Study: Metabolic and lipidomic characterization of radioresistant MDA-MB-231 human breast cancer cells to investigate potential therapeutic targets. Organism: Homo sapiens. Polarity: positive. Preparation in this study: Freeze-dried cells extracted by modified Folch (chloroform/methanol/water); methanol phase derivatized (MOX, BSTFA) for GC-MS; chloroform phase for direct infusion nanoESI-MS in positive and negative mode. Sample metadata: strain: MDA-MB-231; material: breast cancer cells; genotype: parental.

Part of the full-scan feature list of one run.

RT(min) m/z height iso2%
1.33 595.3 1.2e4 -
1.33 817.2 1.2e4 -
1.33 817.5 1.2e4 -
1.33 629.0 1.2e4 -
1.33 826.3 1.2e4 -
1.33 627.8 1.2e4 -
1.33 815.8 1.2e4 -
1.33 776.6 1.2e4 -
1.33 616.4 1.2e4 -
1.33 510.1 1.2e4 -
1.33 897.1 1.2e4 -
1.33 626.8 1.2e4 -
1.33 748.5 1.2e4 -
1.33 816.8 1.1e4 -
1.33 580.6 1.1e4 -
1.33 793.2 1.1e4 -
1.33 836.2 1.1e4 -
1.33 798.4 1.1e4 -
1.33 628.2 1.1e4 -
1.33 817.8 1.1e4 -
1.33 625.5 1.1e4 -
1.33 794.4 1.1e4 -
1.33 797.5 1.0e4 -
1.33 795.4 1.0e4 -
1.33 799.6 1.0e4 -
1.33 642.8 1.0e4 -
1.33 732.9 1.0e4 -
1.33 617.1 1.0e4 -
1.33 825.4 1.0e4 -
1.33 706.0 1.0e4 -
1.33 642.4 1.0e4 -
1.33 834.7 1.0e4 -
1.33 705.5 9.9e3 -
1.33 625.0 9.9e3 -
1.33 629.4 9.8e3 -
1.33 598.3 9.8e3 -
1.33 708.0 9.6e3 -
1.33 813.1 9.6e3 -
1.33 708.7 9.5e3 -
1.33 587.0 9.4e3 -
1.33 813.7 9.3e3 -
1.33 642.1 9.3e3 -
1.34 759.5 2.1e4 -
1.34 760.7 2.1e4 -
1.34 612.9 2.0e4 -
1.34 759.2 1.9e4 -
1.34 760.2 1.7e4 -
1.34 610.6 1.7e4 -
1.34 610.0 1.6e4 -
1.34 594.8 1.5e4 -
1.34 816.4 1.4e4 -
1.34 818.6 1.4e4 -
1.34 769.4 1.4e4 -
1.34 594.3 1.1e4 -
1.34 626.3 1.1e4 -
1.34 784.5 1.1e4 -
1.34 758.8 1.1e4 -
1.34 719.8 1.1e4 -
1.34 835.7 1.1e4 -
1.34 796.4 1.0e4 -
1.34 833.4 1.0e4 -
1.34 833.1 1.0e4 -
1.34 579.4 1.0e4 -
1.34 644.4 9.9e3 -
1.34 586.6 9.8e3 -
1.34 706.8 9.5e3 -
1.35 631.4 1.3e4 -
1.35 579.6 1.2e4 -
1.37 818.8 2.0e4 -
1.37 824.8 1.6e4 -
1.37 1042.2 1.4e4 -
1.37 609.5 1.3e4 -
1.37 784.8 1.2e4 -
1.37 578.5 1.1e4 -
1.37 633.9 1.1e4 -
1.37 833.1 1.1e4 -
1.37 592.6 1.1e4 -
1.37 593.7 1.0e4 -
1.37 608.4 1.0e4 -
1.37 796.4 1.0e4 -
1.37 577.1 1.0e4 -
1.37 640.6 1.0e4 -
1.37 642.2 9.8e3 -
1.37 599.6 9.7e3 -
1.37 577.7 9.7e3 -
1.37 720.7 9.6e3 -
1.37 832.1 9.3e3 -
1.37 630.6 9.3e3 -
1.37 783.3 1.9e4 -
1.37 734.5 1.7e4 -
1.37 735.7 1.7e4 -
1.37 735.3 1.7e4 -
1.37 747.5 1.6e4 -
1.37 785.4 1.5e4 -
1.37 612.5 1.4e4 -
1.37 823.9 1.4e4 -
1.37 596.0 1.4e4 -
1.37 596.8 1.4e4 -
1.37 822.4 1.3e4 -
1.37 785.9 1.3e4 -
